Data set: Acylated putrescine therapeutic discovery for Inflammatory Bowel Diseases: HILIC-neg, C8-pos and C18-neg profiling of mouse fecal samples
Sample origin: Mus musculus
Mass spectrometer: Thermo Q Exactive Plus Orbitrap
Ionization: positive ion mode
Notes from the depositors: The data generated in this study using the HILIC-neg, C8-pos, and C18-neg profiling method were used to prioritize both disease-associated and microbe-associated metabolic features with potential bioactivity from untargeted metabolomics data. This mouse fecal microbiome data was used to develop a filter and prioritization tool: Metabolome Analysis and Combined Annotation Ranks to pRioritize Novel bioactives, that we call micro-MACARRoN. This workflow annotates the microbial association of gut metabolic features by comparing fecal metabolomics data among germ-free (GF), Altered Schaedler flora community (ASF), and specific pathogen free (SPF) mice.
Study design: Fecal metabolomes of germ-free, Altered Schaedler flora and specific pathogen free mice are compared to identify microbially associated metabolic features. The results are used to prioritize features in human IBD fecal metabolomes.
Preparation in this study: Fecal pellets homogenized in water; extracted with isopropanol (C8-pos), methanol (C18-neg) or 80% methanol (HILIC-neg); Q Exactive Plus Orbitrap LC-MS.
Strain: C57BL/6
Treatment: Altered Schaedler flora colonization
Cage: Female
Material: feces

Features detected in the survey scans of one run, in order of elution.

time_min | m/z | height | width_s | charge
8.19 | 278.246 | 3.9e5 | 37 | -
8.19 | 707.542 | 1.1e6 | 4 | 1
8.19 | 655.526 | 6.1e5 | 5 | -
8.19 | 684.251 | 3.6e5 | 4 | -
8.19 | 626.216 | 3.5e5 | 7 | -
8.19 | 677.508 | 2.4e5 | 5 | 1
8.19 | 672.553 | 2.3e5 | 3 | -
8.19 | 763.613 | 2.2e5 | 3 | -
8.19 | 736.553 | 1.9e5 | 7 | -
8.20 | 567.178 | 4.9e5 | 10 | -
8.20 | 735.216 | 8.3e5 | 10 | 3
8.20 | 876.561 | 1.9e5 | 4 | -
8.20 | 614.457 | 5.3e5 | 8 | -
8.20 | 828.609 | 3.8e5 | 9 | -
8.20 | 656.529 | 2.4e5 | 5 | -
8.20 | 728.520 | 1.9e5 | 4 | 1
8.21 | 614.708 | 7.3e5 | 9 | -
8.21 | 762.610 | 4.0e5 | 3 | -
8.21 | 735.885 | 7.6e5 | 9 | -
8.21 | 555.920 | 4.4e5 | 8 | 2
8.21 | 673.245 | 3.7e5 | 8 | -
8.21 | 673.496 | 3.0e5 | 8 | -
8.21 | 814.268 | 2.6e5 | 8 | -
8.21 | 679.528 | 2.1e5 | 3 | 1
8.21 | 556.673 | 2.0e5 | 5 | -
8.22 | 813.599 | 6.1e5 | 9 | 1
8.22 | 614.959 | 5.6e5 | 7 | -
8.22 | 584.502 | 3.6e5 | 4 | 1
8.22 | 1072.296 | 3.3e5 | 8 | -
8.22 | 562.520 | 2.9e5 | 3 | 1
8.22 | 672.994 | 2.2e5 | 10 | -
8.22 | 798.589 | 5.1e5 | 8 | 3
8.22 | 662.489 | 3.9e5 | 6 | -
8.22 | 615.209 | 3.7e5 | 7 | -
8.22 | 545.667 | 2.7e5 | 4 | -
8.22 | 490.426 | 2.7e5 | 6 | 1
8.22 | 608.502 | 2.6e5 | 5 | -
8.23 | 603.952 | 5.6e5 | 7 | -
8.23 | 539.164 | 2.1e5 | 4 | -
8.24 | 603.701 | 7.1e5 | 9 | 2
8.24 | 1071.794 | 2.8e5 | 7 | 1
8.24 | 544.914 | 5.0e5 | 9 | 1
8.24 | 783.914 | 6.6e5 | 9 | 3
8.24 | 650.981 | 4.3e5 | 7 | -
8.24 | 661.987 | 3.4e5 | 8 | 1
8.24 | 593.197 | 3.2e5 | 7 | -
8.25 | 780.554 | 1.1e6 | 5 | 1
8.25 | 545.165 | 6.5e5 | 8 | -
8.25 | 651.232 | 5.5e5 | 9 | -
8.25 | 603.451 | 4.9e5 | 8 | -
8.25 | 862.632 | 3.0e5 | 6 | -
8.25 | 876.972 | 2.4e5 | 8 | 3
8.25 | 662.238 | 4.5e5 | 7 | 2
8.26 | 592.695 | 6.5e5 | 9 | -
8.26 | 545.416 | 4.1e5 | 7 | -
8.26 | 760.513 | 3.4e5 | 6 | 1
8.27 | 547.400 | 9.0e5 | 4 | 1
8.27 | 635.465 | 8.3e5 | 4 | -
8.27 | 630.510 | 6.6e5 | 4 | 1
8.27 | 569.382 | 6.2e5 | 4 | -
8.27 | 592.444 | 5.5e5 | 7 | 2
8.27 | 847.622 | 4.3e5 | 7 | -
8.27 | 724.489 | 3.4e5 | 6 | -
8.27 | 721.878 | 2.7e5 | 7 | -
8.27 | 861.963 | 2.2e5 | 8 | 3
8.27 | 876.638 | 1.9e5 | 2 | 1
8.27 | 651.733 | 2.7e5 | 8 | -
8.27 | 535.434 | 1.9e5 | 7 | 1
8.28 | 784.917 | 3.4e5 | 8 | -
8.28 | 707.570 | 4.2e5 | 5 | 1
8.28 | 651.482 | 4.1e5 | 7 | -
8.28 | 640.726 | 2.9e5 | 6 | -
8.28 | 570.386 | 2.3e5 | 4 | -
8.29 | 769.239 | 6.8e5 | 8 | 1
8.29 | 847.956 | 3.2e5 | 9 | -
8.29 | 709.768 | 2.0e5 | 4 | -
8.29 | 519.360 | 1.9e5 | 39 | -
8.29 | 939.603 | 1.0e6 | 4 | 1
8.29 | 640.225 | 5.8e5 | 9 | -
8.29 | 768.555 | 5.6e5 | 5 | -
8.29 | 640.476 | 4.9e5 | 7 | -
8.29 | 934.647 | 4.6e5 | 4 | 1
8.29 | 581.939 | 4.5e5 | 9 | -
8.29 | 512.447 | 2.6e5 | 4 | 1
8.29 | 833.615 | 2.4e5 | 7 | -
8.30 | 769.907 | 6.6e5 | 9 | -
8.30 | 581.688 | 6.4e5 | 8 | -
8.30 | 847.288 | 2.7e5 | 9 | 1
8.30 | 699.012 | 2.3e5 | 6 | -
8.30 | 582.190 | 2.2e5 | 9 | -
8.30 | 754.563 | 7.4e5 | 10 | -
8.30 | 451.413 | 2.2e5 | 3 | 1
8.31 | 628.968 | 5.4e5 | 7 | 1
8.31 | 652.625 | 4.2e5 | 5 | 1
8.31 | 687.755 | 3.4e5 | 5 | 2
8.31 | 687.504 | 2.4e5 | 7 | 1
8.32 | 639.974 | 4.5e5 | 8 | -
8.32 | 570.431 | 4.4e5 | 8 | 2
8.32 | 755.567 | 3.5e5 | 10 | -
8.32 | 832.612 | 3.4e5 | 7 | 3
8.32 | 607.392 | 2.1e5 | 3 | 1
8.32 | 769.574 | 8.2e5 | 9 | -
8.32 | 818.271 | 5.9e5 | 8 | -
8.32 | 550.418 | 5.2e5 | 4 | -
8.32 | 698.762 | 2.3e5 | 6 | -
8.32 | 425.399 | 2.1e5 | 6 | -
8.33 | 581.437 | 8.4e5 | 7 | 1
8.33 | 570.682 | 6.5e5 | 8 | -
8.33 | 573.407 | 2.7e5 | 24 | -
8.33 | 629.218 | 7.6e5 | 7 | 2
8.33 | 629.469 | 5.0e5 | 9 | -
8.33 | 872.540 | 3.7e5 | 4 | 1
8.33 | 889.529 | 2.3e5 | 4 | 1
8.33 | 676.498 | 2.7e5 | 7 | -
8.34 | 754.898 | 1.1e6 | 8 | 1
8.34 | 755.232 | 7.1e5 | 8 | 1
8.34 | 688.006 | 2.4e5 | 7 | -
8.34 | 571.183 | 2.3e5 | 5 | -
8.34 | 622.614 | 2.1e5 | 4 | 1
8.34 | 740.523 | 9.0e5 | 3 | 1
8.34 | 618.212 | 7.2e5 | 8 | 2
8.34 | 617.961 | 5.0e5 | 9 | 2
8.34 | 818.605 | 4.4e5 | 9 | -
8.34 | 878.576 | 1.9e5 | 6 | 1
8.35 | 817.937 | 5.2e5 | 7 | 1
8.35 | 559.926 | 4.9e5 | 9 | -
8.35 | 677.250 | 1.9e5 | 7 | -
8.35 | 607.707 | 2.9e5 | 5 | -
8.36 | 754.534 | 2.7e5 | 6 | 1
8.36 | 786.576 | 2.1e5 | 6 | -
8.37 | 559.424 | 5.9e5 | 9 | -
8.37 | 676.749 | 3.6e5 | 7 | -
8.37 | 881.979 | 2.1e5 | 7 | -
8.37 | 568.494 | 5.0e5 | 5 | 1
8.37 | 690.507 | 4.5e5 | 4 | -
8.37 | 559.675 | 7.0e5 | 7 | 2
8.37 | 606.954 | 5.3e5 | 8 | -
8.37 | 576.476 | 3.3e5 | 3 | 1
8.37 | 773.584 | 2.1e5 | 4 | -
8.37 | 734.630 | 1.9e5 | 6 | -
8.38 | 607.205 | 7.1e5 | 9 | -
8.38 | 803.261 | 5.7e5 | 8 | 3
8.38 | 691.510 | 3.3e5 | 10 | -
8.38 | 676.999 | 3.0e5 | 6 | -
8.38 | 586.519 | 2.1e5 | 3 | 1
8.38 | 556.473 | 1.9e5 | 4 | 1
8.38 | 654.485 | 4.0e5 | 7 | -
8.38 | 665.993 | 3.7e5 | 6 | -
8.38 | 867.303 | 2.5e5 | 7 | -
8.39 | 607.456 | 5.1e5 | 8 | -
8.39 | 665.742 | 5.0e5 | 8 | 2
8.39 | 723.520 | 2.7e5 | 5 | -
8.39 | 781.574 | 3.9e5 | 3 | -
8.39 | 881.645 | 2.2e5 | 6 | -
8.40 | 866.970 | 3.2e5 | 7 | -
8.40 | 700.490 | 2.1e5 | 4 | 1
8.41 | 595.948 | 4.6e5 | 9 | -
8.41 | 789.589 | 3.2e5 | 6 | -
8.41 | 606.543 | 2.9e5 | 5 | -
8.41 | 724.525 | 2.2e5 | 5 | -
8.41 | 644.481 | 2.0e5 | 7 | -
8.41 | 801.549 | 9.4e5 | 3 | 1
8.41 | 596.450 | 5.9e5 | 6 | -
8.41 | 654.736 | 5.6e5 | 7 | 2
8.41 | 584.502 | 4.7e5 | 5 | 1
8.41 | 866.635 | 2.6e5 | 4 | 1
8.41 | 584.562 | 2.2e5 | 4 | 1
8.41 | 852.962 | 1.9e5 | 3 | -
8.42 | 551.504 | 5.8e5 | 4 | 1
8.42 | 493.422 | 5.0e5 | 3 | 1
8.42 | 654.986 | 4.6e5 | 7 | -
8.42 | 585.443 | 4.1e5 | 10 | -
8.42 | 796.594 | 3.9e5 | 4 | 1
8.42 | 279.232 | 3.0e5 | 6 | 1
8.42 | 488.468 | 2.9e5 | 4 | 1
8.42 | 727.573 | 2.3e5 | 4 | 1
8.42 | 583.452 | 2.1e5 | 7 | 1
8.43 | 643.729 | 7.1e5 | 7 | -
8.43 | 691.259 | 3.6e5 | 6 | 2
8.43 | 596.199 | 7.6e5 | 8 | -
8.43 | 632.471 | 5.6e5 | 8 | -
8.43 | 644.231 | 2.7e5 | 8 | -
8.43 | 611.464 | 2.6e5 | 7 | 1
8.43 | 702.266 | 2.6e5 | 4 | 2
8.44 | 773.910 | 7.3e5 | 8 | 3
8.44 | 788.586 | 6.9e5 | 8 | 3
8.44 | 837.953 | 3.8e5 | 7 | -
8.44 | 574.687 | 3.7e5 | 7 | -
8.44 | 584.941 | 4.6e5 | 6 | -
8.45 | 810.734 | 3.6e5 | 4 | 1
8.45 | 851.960 | 2.9e5 | 7 | 3
8.45 | 691.007 | 2.6e5 | 4 | 1
8.45 | 713.272 | 1.9e5 | 7 | -
8.45 | 770.570 | 7.1e5 | 5 | 1
8.45 | 775.248 | 3.2e5 | 3 | -
8.45 | 572.505 | 3.1e5 | 4 | 1
8.45 | 596.700 | 2.6e5 | 9 | -
8.45 | 962.818 | 5.7e5 | 3 | 1
8.45 | 643.478 | 4.7e5 | 8 | 2
8.45 | 546.489 | 4.4e5 | 4 | -
